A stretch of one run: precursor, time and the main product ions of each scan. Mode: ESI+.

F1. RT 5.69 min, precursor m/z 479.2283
ms2 = {175.826: 4.1, 191.095: 4.7, 242.075: 4.5, 245.109: 5.0, 262.109: 4.3, 288.196: 4.1, 304.134: 4.5, 328.988: 4.8, 419.165: 5.2, 433.199: 4.1, 461.226: 4.5, 476.282: 4.0, 477.322: 3.6, 479.226: 100.0}

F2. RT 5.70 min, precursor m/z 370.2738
ms2 = {86.108: 7.9, 145.060: 10.5, 158.052: 7.1, 159.070: 41.8, 160.077: 14.5, 161.079: 5.3, 172.076: 11.6, 174.055: 5.5, 176.063: 5.5, 188.073: 14.2, 230.107: 8.7, 242.154: 8.2, 252.235: 5.0, 266.139: 6.3, 272.173: 7.6, 274.164: 7.6, 337.190: 5.0, 352.257: 15.0, 367.221: 5.5, 368.325: 9.2, 370.276: 100.0}

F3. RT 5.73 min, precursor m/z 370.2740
ms2 = {123.120: 5.1, 135.059: 4.5, 144.056: 3.7, 147.102: 5.0, 159.073: 9.1, 162.071: 6.6, 172.075: 12.8, 186.091: 6.1, 188.067: 3.4, 198.093: 4.5, 200.107: 4.5, 212.103: 3.7, 242.184: 3.7, 244.122: 3.1, 256.168: 4.8, 273.166: 3.9, 319.086: 3.1, 352.266: 14.3, 353.260: 3.5, 368.438: 4.7, 370.274: 100.0}

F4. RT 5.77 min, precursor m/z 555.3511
ms2 = {103.082: 16.5, 169.046: 20.6, 182.076: 23.5, 183.150: 18.8, 187.046: 18.8, 198.093: 17.6, 211.128: 100.0, 243.157: 15.9, 245.119: 15.9, 272.204: 15.9, 283.273: 32.3, 288.197: 21.8, 298.282: 17.6, 300.079: 18.8, 327.107: 17.1, 340.323: 57.6, 357.189: 68.8, 385.213: 16.5, 409.302: 68.8, 410.294: 25.9, 411.203: 45.9, 467.256: 16.5}

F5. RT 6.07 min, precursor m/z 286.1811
ms2 = {106.061: 21.6, 118.071: 18.0, 130.062: 14.4, 158.060: 30.6, 159.065: 38.3, 165.166: 16.2, 172.077: 17.4, 173.065: 18.0, 174.058: 34.2, 175.061: 100.0, 184.072: 32.3, 186.061: 95.3, 188.069: 21.6, 189.081: 16.8, 198.089: 43.7, 201.074: 16.2, 204.067: 35.9, 210.084: 22.8, 225.251: 16.2, 258.182: 16.8, 270.221: 15.0, 284.164: 20.4}

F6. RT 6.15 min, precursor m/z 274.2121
ms2 = {146.060: 6.5, 147.078: 9.0, 159.070: 19.4, 172.076: 14.3, 175.063: 14.9, 199.063: 8.1, 218.161: 7.3, 232.055: 5.6, 242.164: 6.7, 244.161: 8.1, 258.185: 15.5, 259.190: 11.0, 272.206: 21.1, 274.211: 100.0}

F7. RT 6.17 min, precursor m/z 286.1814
ms2 = {118.067: 11.6, 145.075: 14.0, 146.059: 11.2, 147.066: 18.6, 157.051: 19.5, 160.077: 12.6, 172.077: 32.6, 174.058: 23.7, 175.067: 100.0, 177.095: 12.1, 186.054: 51.6, 187.063: 14.9, 188.066: 30.7, 191.059: 15.3, 200.063: 21.9, 201.100: 16.3, 202.077: 14.4, 214.121: 14.9, 224.027: 13.0, 252.103: 11.2, 283.192: 12.1, 284.206: 14.0}

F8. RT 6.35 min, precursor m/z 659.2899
ms2 = {154.157: 6.9, 175.024: 5.6, 210.130: 5.4, 212.251: 6.4, 269.226: 6.6, 314.220: 5.4, 343.256: 9.7, 391.148: 6.4, 419.230: 6.1, 530.419: 7.9, 604.791: 7.4, 638.314: 11.0, 639.333: 4.9, 656.134: 5.4, 656.319: 4.9, 657.446: 6.9, 659.290: 100.0}

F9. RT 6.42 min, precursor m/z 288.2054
ms2 = {133.043: 7.9, 147.062: 9.3, 158.060: 7.7, 160.077: 6.8, 162.055: 10.9, 172.080: 7.7, 175.064: 52.2, 184.085: 14.3, 186.054: 39.6, 187.068: 10.0, 188.070: 12.4, 189.063: 8.4, 198.093: 10.4, 201.118: 6.1, 230.152: 14.0, 232.162: 10.6, 259.180: 8.6, 272.196: 7.0, 273.200: 18.6, 274.206: 6.8, 286.181: 57.5, 288.204: 100.0}

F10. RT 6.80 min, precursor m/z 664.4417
ms2 = {136.105: 10.4, 144.079: 13.5, 178.120: 10.8, 213.115: 11.3, 225.116: 9.5, 232.132: 17.6, 283.208: 13.1, 286.180: 10.4, 304.195: 12.6, 353.247: 15.3, 366.207: 9.0, 383.134: 9.9, 401.208: 8.6, 471.273: 9.0, 487.447: 10.4, 515.391: 13.5, 539.426: 9.0, 559.340: 9.0, 592.376: 12.2, 621.345: 10.8, 661.355: 9.5, 664.449: 100.0}

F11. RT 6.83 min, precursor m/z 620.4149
ms2 = {83.089: 6.2, 144.079: 28.2, 154.062: 5.5, 177.113: 6.0, 184.890: 5.7, 189.091: 6.0, 240.154: 6.2, 281.205: 5.2, 322.053: 5.7, 331.165: 7.5, 341.169: 7.5, 351.022: 5.7, 396.295: 5.7, 421.285: 6.0, 457.687: 5.7, 460.309: 5.7, 523.308: 7.2, 573.371: 9.5, 580.445: 9.0, 595.452: 5.7, 617.474: 8.5, 620.412: 100.0}

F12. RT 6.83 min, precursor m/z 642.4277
ms2 = {144.079: 26.1, 177.113: 11.2, 188.093: 19.1, 221.146: 7.9, 241.113: 10.2, 265.265: 8.6, 284.271: 8.3, 288.196: 15.5, 302.191: 8.6, 333.179: 8.6, 350.271: 7.6, 368.834: 8.6, 399.244: 12.2, 421.255: 7.9, 444.272: 13.2, 513.358: 12.2, 525.292: 9.2, 552.307: 9.2, 568.300: 9.2, 601.487: 7.9, 640.880: 8.6, 642.424: 100.0}

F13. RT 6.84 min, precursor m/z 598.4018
ms2 = {129.111: 7.5, 133.088: 8.0, 134.090: 5.9, 196.061: 6.7, 260.172: 6.7, 286.165: 5.9, 327.198: 5.9, 331.172: 6.9, 361.186: 6.2, 417.235: 5.9, 419.295: 5.7, 443.302: 8.2, 459.215: 5.4, 464.294: 6.7, 483.346: 5.4, 500.351: 6.4, 533.314: 5.7, 535.731: 5.9, 565.341: 5.9, 595.592: 5.7, 596.479: 6.7, 598.399: 100.0}

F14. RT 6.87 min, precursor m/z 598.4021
ms2 = {89.054: 3.6, 129.989: 2.7, 144.079: 4.1, 153.083: 5.1, 166.092: 4.7, 195.116: 3.1, 242.144: 3.1, 260.162: 3.1, 282.318: 3.8, 300.167: 3.5, 308.137: 4.4, 310.312: 3.1, 323.198: 3.8, 326.115: 2.8, 343.138: 3.1, 361.320: 3.3, 375.190: 3.0, 417.222: 3.7, 513.382: 3.0, 523.249: 2.8, 576.734: 4.1, 598.398: 100.0}

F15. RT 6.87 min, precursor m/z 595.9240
ms2 = {89.063: 62.1, 159.063: 50.0, 161.119: 53.5, 217.944: 72.4, 229.151: 41.4, 242.154: 32.8, 249.157: 48.3, 260.155: 32.8, 277.158: 53.5, 286.179: 100.0, 314.215: 56.9, 338.161: 55.2, 353.128: 37.9, 373.217: 34.5, 391.324: 36.2, 419.230: 53.5, 472.311: 37.9, 485.352: 36.2, 525.263: 36.2, 553.413: 37.9, 589.897: 36.2, 593.525: 36.2}

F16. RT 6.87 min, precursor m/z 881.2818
ms2 = {116.053: 19.2, 172.115: 27.1, 173.121: 3.9, 286.034: 6.5, 471.102: 100.0, 472.106: 24.0, 473.099: 60.8, 474.103: 13.5, 475.096: 7.9}

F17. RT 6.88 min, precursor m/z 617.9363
ms2 = {85.111: 65.7, 89.060: 60.0, 177.121: 82.9, 203.112: 88.6, 274.195: 54.3, 286.191: 88.6, 310.334: 82.9, 313.136: 54.3, 315.170: 68.6, 331.223: 100.0, 384.332: 60.0, 389.385: 74.3, 433.218: 57.1, 465.245: 54.3, 470.266: 48.6, 491.423: 54.3, 496.310: 57.1, 577.449: 48.6, 580.445: 65.7}

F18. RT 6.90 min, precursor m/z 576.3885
ms2 = {69.072: 4.0, 173.090: 4.6, 177.104: 3.2, 183.083: 2.9, 221.137: 7.8, 222.114: 4.7, 242.978: 4.6, 286.176: 3.1, 307.243: 2.9, 375.228: 2.9, 401.273: 3.5, 402.397: 3.4, 457.292: 5.5, 471.343: 3.2, 488.320: 3.8, 515.334: 4.3, 525.293: 3.2, 537.297: 5.5, 537.400: 2.9, 576.390: 100.0}

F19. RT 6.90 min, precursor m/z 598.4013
ms2 = {165.084: 9.2, 178.107: 5.4, 287.105: 8.6, 326.196: 8.0, 334.118: 7.2, 371.152: 5.7, 385.237: 9.5, 485.367: 5.4, 517.347: 6.0, 525.279: 5.7, 581.367: 6.9, 596.281: 12.9, 598.395: 100.0}

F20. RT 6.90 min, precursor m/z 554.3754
ms2 = {133.089: 4.1, 229.161: 3.5, 271.153: 4.1, 288.207: 4.1, 333.198: 4.1, 360.182: 4.3, 411.320: 5.0, 421.334: 4.1, 428.310: 4.7, 469.338: 5.2, 483.361: 4.3, 519.524: 7.1, 523.279: 4.1, 524.271: 3.5, 550.626: 5.2, 551.375: 4.7, 551.632: 20.9, 552.360: 3.6, 552.636: 11.4, 554.371: 100.0}

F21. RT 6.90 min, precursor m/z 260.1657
ms2 = {119.080: 8.0, 146.060: 4.7, 147.074: 15.4, 158.065: 10.1, 159.071: 6.8, 175.060: 67.0, 186.082: 8.0, 188.071: 12.5, 189.074: 6.8, 214.122: 9.8, 260.168: 100.0}

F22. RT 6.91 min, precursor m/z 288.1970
ms2 = {104.049: 11.9, 146.063: 31.5, 158.060: 13.7, 159.063: 15.1, 162.051: 13.2, 173.081: 11.0, 174.055: 19.2, 175.064: 76.7, 177.079: 16.0, 184.076: 13.2, 185.071: 15.1, 186.057: 95.5, 187.063: 17.8, 188.072: 42.9, 190.092: 10.5, 198.102: 10.0, 200.116: 10.0, 202.091: 12.3, 212.112: 14.6, 214.089: 24.7, 219.182: 21.0, 286.180: 100.0}

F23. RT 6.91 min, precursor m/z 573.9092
ms2 = {116.012: 54.2, 197.062: 54.2, 201.155: 58.3, 214.085: 75.0, 261.068: 62.5, 262.099: 64.6, 274.090: 43.8, 284.174: 45.8, 299.240: 45.8, 313.148: 39.6, 347.164: 52.1, 371.140: 47.9, 391.199: 56.2, 394.205: 56.2, 413.287: 43.8, 417.210: 54.2, 429.195: 45.8, 430.503: 50.0, 446.197: 45.8, 513.368: 60.4, 552.548: 56.2, 571.420: 100.0}

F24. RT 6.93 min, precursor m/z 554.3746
ms2 = {144.071: 4.1, 175.100: 4.1, 194.094: 3.7, 196.079: 3.8, 211.138: 3.8, 212.121: 5.1, 301.162: 2.7, 313.204: 2.8, 379.202: 3.4, 385.308: 2.7, 437.234: 2.8, 437.954: 2.7, 441.309: 2.7, 550.630: 3.1, 551.358: 1.8, 551.626: 13.1, 552.562: 2.4, 554.374: 100.0}

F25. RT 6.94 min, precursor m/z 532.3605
ms2 = {70.066: 9.6, 133.089: 10.7, 165.166: 6.2, 280.266: 10.4, 288.153: 8.8, 529.289: 5.9, 529.495: 7.9, 530.360: 5.4, 532.360: 100.0}

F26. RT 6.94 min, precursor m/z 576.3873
ms2 = {89.060: 13.0, 116.019: 10.2, 177.164: 11.0, 281.045: 9.8, 389.134: 11.0, 421.256: 8.5, 476.811: 8.5, 487.205: 8.1, 561.152: 15.4, 573.470: 5.3, 576.388: 100.0}

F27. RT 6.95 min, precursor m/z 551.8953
ms2 = {83.089: 58.6, 107.068: 41.4, 133.089: 34.5, 135.118: 37.9, 147.001: 37.9, 166.092: 67.3, 177.115: 100.0, 179.129: 62.1, 202.123: 46.6, 263.194: 46.6, 295.196: 50.0, 296.336: 60.3, 298.354: 63.8, 299.354: 62.1, 313.216: 32.8, 393.218: 43.1, 413.287: 41.4, 421.256: 43.1, 425.308: 75.9, 510.383: 36.2, 527.370: 36.2, 532.476: 36.2}

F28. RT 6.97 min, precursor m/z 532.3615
ms2 = {121.064: 4.3, 149.050: 8.2, 213.107: 4.3, 215.056: 6.5, 219.075: 3.9, 236.131: 5.7, 248.132: 4.8, 254.071: 10.8, 254.244: 4.6, 258.161: 3.6, 269.184: 4.8, 311.262: 3.8, 375.203: 4.5, 403.233: 4.6, 407.245: 3.9, 417.223: 4.5, 435.344: 6.2, 460.310: 4.5, 509.361: 3.8, 511.377: 4.6, 529.290: 3.8, 532.362: 100.0}

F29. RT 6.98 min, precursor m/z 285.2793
ms2 = {105.033: 6.5, 125.116: 6.5, 146.062: 10.1, 148.066: 7.6, 160.077: 6.8, 168.078: 7.6, 172.077: 7.6, 174.060: 15.1, 175.061: 56.7, 176.067: 5.5, 185.072: 7.6, 186.054: 100.0, 187.051: 10.6, 188.073: 12.8, 190.083: 6.3, 195.099: 8.1, 198.086: 17.6, 199.104: 10.3, 201.077: 10.8, 202.089: 15.6, 214.085: 5.5, 256.148: 6.5}

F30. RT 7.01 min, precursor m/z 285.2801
ms2 = {133.052: 11.2, 143.079: 10.7, 146.058: 13.7, 147.077: 12.9, 163.051: 13.3, 175.067: 91.4, 183.071: 10.3, 184.083: 10.7, 185.084: 9.0, 186.057: 100.0, 187.060: 29.2, 188.074: 60.9, 197.090: 11.2, 198.086: 13.3, 200.072: 29.2, 201.078: 10.3, 202.089: 22.3, 223.008: 11.6, 268.171: 8.2}

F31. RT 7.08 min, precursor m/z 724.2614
ms2 = {260.163: 3.4, 287.101: 4.5, 293.011: 3.0, 315.035: 4.8, 333.035: 5.0, 359.046: 5.1, 397.109: 3.2, 399.076: 6.1, 401.082: 3.8, 415.114: 3.4, 419.779: 3.5, 433.130: 6.8, 493.160: 3.8, 627.176: 3.4, 628.182: 3.6, 667.207: 9.3, 669.207: 6.3, 683.238: 100.0, 684.237: 23.3, 685.232: 37.3, 686.239: 10.8, 687.177: 3.3}

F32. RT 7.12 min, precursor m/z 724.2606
ms2 = {241.189: 3.6, 335.036: 3.2, 349.071: 3.1, 359.046: 9.2, 361.050: 3.3, 367.079: 4.0, 377.051: 3.1, 379.040: 3.4, 399.076: 6.5, 403.113: 3.1, 415.101: 4.6, 417.089: 3.5, 434.121: 3.6, 611.146: 3.9, 627.176: 5.9, 667.204: 15.8, 668.205: 4.1, 669.202: 3.8, 683.231: 100.0, 684.234: 45.4, 685.226: 56.9, 686.227: 11.2}

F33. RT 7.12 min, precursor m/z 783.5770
ms2 = {301.144: 5.1, 393.296: 100.0, 394.300: 23.5, 395.297: 4.6, 413.265: 66.6, 414.265: 11.1}

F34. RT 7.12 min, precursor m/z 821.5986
ms2 = {190.030: 7.2, 240.135: 7.2, 256.046: 9.6, 260.170: 8.7, 288.205: 10.8, 301.146: 19.5, 312.032: 8.1, 338.338: 9.0, 399.258: 8.1, 413.269: 94.0, 413.650: 7.5, 414.268: 61.9, 415.168: 8.4, 415.265: 12.9, 427.281: 100.0, 428.286: 59.5, 429.221: 22.2, 506.301: 10.5, 512.199: 7.8, 685.207: 8.7, 733.550: 11.1, 821.593: 86.2}

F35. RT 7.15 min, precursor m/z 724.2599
ms2 = {279.112: 4.3, 333.029: 8.5, 359.038: 4.6, 415.104: 4.5, 435.104: 4.3, 580.520: 4.7, 612.938: 3.0, 667.209: 10.0, 668.200: 7.4, 669.215: 4.6, 683.231: 100.0, 684.230: 22.8, 685.232: 21.8, 686.228: 14.7}

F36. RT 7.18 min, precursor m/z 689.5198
ms2 = {149.134: 2.5, 176.122: 2.2, 179.121: 1.8, 181.079: 2.1, 247.129: 1.9, 260.158: 3.1, 272.170: 2.9, 283.112: 1.9, 286.185: 16.7, 288.196: 5.1, 289.202: 5.8, 311.099: 1.8, 439.316: 2.0, 468.386: 2.0, 478.064: 3.7, 549.496: 1.8, 551.493: 2.5, 571.436: 1.9, 573.464: 1.8, 689.518: 100.0}

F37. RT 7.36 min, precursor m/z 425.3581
ms2 = {152.036: 3.3, 231.201: 3.5, 407.295: 4.2, 408.298: 4.0, 423.323: 100.0, 425.357: 11.7}

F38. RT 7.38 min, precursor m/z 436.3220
ms2 = {95.083: 3.0, 97.102: 1.4, 146.160: 1.6, 149.033: 1.5, 286.025: 1.9, 351.226: 3.3, 367.965: 2.2, 378.221: 3.2, 379.251: 1.7, 380.251: 9.0, 381.258: 1.8, 382.261: 2.3, 387.011: 1.6, 398.379: 1.6, 399.104: 1.8, 406.246: 1.4, 420.289: 1.1, 421.289: 1.2, 436.318: 100.0}

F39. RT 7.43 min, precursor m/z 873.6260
ms2 = {315.157: 5.9, 441.294: 100.0, 442.298: 25.5, 455.309: 87.6, 456.315: 18.3, 457.308: 4.0}

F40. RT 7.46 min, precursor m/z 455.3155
ms2 = {164.127: 14.1, 177.164: 11.1, 213.199: 12.6, 215.177: 8.8, 269.225: 9.9, 315.159: 9.9, 329.178: 9.5, 413.280: 9.2, 453.362: 21.0, 455.314: 100.0}

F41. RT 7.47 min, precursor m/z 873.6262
ms2 = {315.161: 4.8, 329.167: 4.6, 441.297: 69.1, 442.301: 29.1, 443.316: 3.2, 453.356: 4.4, 455.311: 100.0, 456.319: 24.4, 457.314: 3.6, 727.159: 3.4}

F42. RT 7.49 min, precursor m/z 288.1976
ms2 = {104.049: 4.2, 130.084: 4.2, 133.052: 4.6, 147.063: 4.7, 159.063: 6.4, 160.069: 7.0, 162.051: 4.0, 168.078: 3.6, 172.108: 5.2, 174.056: 6.8, 175.061: 19.8, 184.075: 9.1, 186.055: 47.6, 187.055: 12.9, 188.068: 22.6, 189.074: 4.7, 190.083: 4.5, 200.069: 4.9, 202.084: 4.3, 216.095: 3.9, 286.184: 23.5, 288.196: 100.0}

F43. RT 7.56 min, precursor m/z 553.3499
ms2 = {122.099: 7.3, 155.156: 3.8, 156.135: 7.2, 217.202: 5.3, 245.169: 4.3, 260.168: 4.5, 287.192: 4.7, 297.303: 4.7, 298.347: 23.0, 299.345: 4.7, 441.214: 10.9, 442.204: 4.3, 490.422: 4.1, 497.268: 29.0, 498.321: 9.2, 499.285: 6.0, 515.306: 5.1, 550.372: 4.0, 550.629: 100.0, 551.340: 4.9, 551.459: 4.9, 551.631: 48.8}

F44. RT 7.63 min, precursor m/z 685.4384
ms2 = {129.104: 2.7, 173.090: 2.9, 219.103: 3.0, 269.278: 2.2, 270.178: 2.5, 274.174: 2.3, 356.779: 3.8, 457.906: 3.6, 496.291: 4.2, 537.386: 2.4, 538.391: 3.6, 539.412: 2.3, 607.396: 2.8, 682.363: 1.9, 683.427: 3.3, 685.436: 100.0}

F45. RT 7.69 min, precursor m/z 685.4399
ms2 = {444.224: 0.6, 495.249: 0.9, 496.284: 0.7, 552.325: 0.8, 617.577: 0.7, 669.059: 0.6, 685.445: 100.0}

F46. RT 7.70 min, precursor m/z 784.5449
ms2 = {122.101: 100.0, 123.099: 17.0, 124.092: 3.7, 383.147: 3.8, 495.276: 10.4, 551.335: 5.4, 607.393: 6.8}

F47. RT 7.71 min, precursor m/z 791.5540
ms2 = {122.105: 6.5, 124.093: 8.5, 129.104: 100.0, 130.105: 17.2, 130.162: 67.5, 131.105: 7.3, 131.167: 9.3, 246.150: 11.5, 468.336: 5.7, 495.269: 10.5, 496.278: 5.7, 609.399: 6.0, 664.451: 5.2, 787.490: 6.2}

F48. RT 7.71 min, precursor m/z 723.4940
ms2 = {383.144: 3.5, 439.211: 11.9, 440.209: 5.6, 495.269: 8.9, 496.271: 4.5, 551.334: 10.9, 552.339: 8.5, 607.392: 10.6, 608.399: 5.0, 663.460: 5.3, 685.442: 100.0, 686.444: 20.4}

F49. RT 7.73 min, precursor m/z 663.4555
ms2 = {327.077: 12.9, 383.139: 35.8, 384.145: 5.5, 439.202: 45.8, 440.206: 16.8, 441.206: 3.5, 495.266: 100.0, 496.265: 29.9, 497.260: 3.1, 551.326: 48.0, 552.330: 22.0, 553.336: 4.1, 607.387: 20.7, 608.397: 6.1, 663.450: 4.6}

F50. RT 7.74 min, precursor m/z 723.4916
ms2 = {383.140: 3.4, 439.200: 5.6, 495.259: 13.0, 496.272: 5.0, 551.328: 4.8, 607.385: 11.2, 685.434: 100.0, 686.430: 13.4}

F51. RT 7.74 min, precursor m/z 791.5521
ms2 = {129.102: 100.0, 130.111: 13.2, 130.161: 89.8, 133.081: 7.6, 181.079: 8.3, 290.918: 7.9, 305.212: 12.5, 473.073: 8.3, 495.242: 8.7, 496.261: 11.3, 497.269: 7.6, 553.341: 7.6, 664.448: 9.1, 686.458: 7.6}

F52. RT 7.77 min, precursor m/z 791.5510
ms2 = {123.091: 10.5, 129.103: 100.0, 130.096: 16.5, 130.157: 97.4, 131.164: 6.3, 246.186: 6.0, 261.148: 7.9, 313.168: 5.5, 334.244: 5.2, 439.179: 5.2, 495.257: 8.9, 552.326: 5.5, 607.391: 6.6, 685.432: 8.1, 686.487: 5.0, 687.416: 3.4}

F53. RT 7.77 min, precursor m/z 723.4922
ms2 = {439.197: 3.4, 495.260: 10.2, 551.320: 10.0, 607.386: 9.3, 608.387: 3.2, 685.431: 100.0, 686.434: 16.2, 703.425: 3.3}

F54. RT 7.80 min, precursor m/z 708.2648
ms2 = {226.955: 5.3, 299.019: 11.2, 315.048: 7.8, 383.079: 8.3, 415.107: 6.3, 416.115: 5.2, 417.100: 7.2, 433.125: 8.4, 439.191: 5.2, 445.038: 5.3, 461.060: 6.5, 463.036: 5.9, 607.395: 14.6, 651.197: 14.0, 652.209: 8.2, 653.199: 6.9, 663.456: 6.9, 667.232: 100.0, 668.240: 29.3, 669.222: 39.0, 670.241: 11.3, 671.211: 6.7}

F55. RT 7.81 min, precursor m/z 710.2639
ms2 = {317.036: 6.7, 319.032: 10.1, 321.168: 6.0, 333.064: 12.0, 383.085: 12.3, 418.100: 7.3, 433.124: 18.1, 461.066: 7.4, 463.057: 6.0, 495.257: 5.9, 595.144: 7.6, 651.199: 15.9, 653.202: 11.3, 663.448: 8.6, 667.233: 100.0, 668.242: 43.5, 669.231: 94.3, 670.233: 20.6, 671.205: 15.5, 672.240: 7.0, 685.252: 7.4, 686.249: 10.4}

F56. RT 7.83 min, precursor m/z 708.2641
ms2 = {299.019: 9.6, 317.031: 12.1, 333.064: 8.0, 334.072: 6.6, 383.089: 7.1, 417.115: 7.4, 435.127: 7.2, 461.067: 7.2, 495.262: 15.8, 551.335: 8.6, 607.390: 6.5, 612.166: 6.5, 651.204: 9.5, 652.208: 8.0, 663.454: 8.7, 667.234: 100.0, 668.245: 41.5, 669.233: 51.3, 670.242: 9.5, 671.213: 8.9, 685.241: 9.2, 687.243: 7.2}

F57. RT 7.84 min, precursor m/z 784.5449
ms2 = {118.081: 4.0, 122.098: 100.0, 123.099: 19.3, 124.085: 10.9, 345.173: 3.4, 495.269: 6.3}

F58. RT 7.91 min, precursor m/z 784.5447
ms2 = {119.066: 4.3, 122.098: 100.0, 123.096: 20.7, 124.089: 5.7, 129.931: 5.4, 158.966: 4.8, 165.133: 4.0, 228.216: 4.3, 249.076: 4.9, 260.168: 4.8, 281.141: 3.2, 439.209: 10.8, 495.249: 4.6, 551.337: 4.1, 663.457: 5.7, 664.454: 4.9}

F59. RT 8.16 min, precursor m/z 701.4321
ms2 = {123.078: 7.2, 182.136: 7.7, 219.160: 6.9, 354.038: 7.7, 471.010: 5.4, 513.252: 8.0, 633.511: 7.7, 661.423: 6.3, 664.410: 6.6, 699.449: 5.4, 701.425: 100.0}

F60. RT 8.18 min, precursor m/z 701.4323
ms2 = {114.888: 10.8, 118.080: 12.9, 227.195: 9.8, 244.150: 7.8, 245.257: 10.8, 258.170: 8.5, 261.149: 12.2, 311.288: 9.2, 458.367: 8.5, 473.293: 11.9, 536.010: 7.5, 587.528: 7.8, 602.752: 9.2, 698.482: 8.1, 699.440: 4.4, 701.428: 100.0}

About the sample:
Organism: Pseudomonas aeruginosa
MS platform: microTOF LC
Sample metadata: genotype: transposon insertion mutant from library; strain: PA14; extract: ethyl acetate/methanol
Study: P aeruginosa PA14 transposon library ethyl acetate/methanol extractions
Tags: proteomics
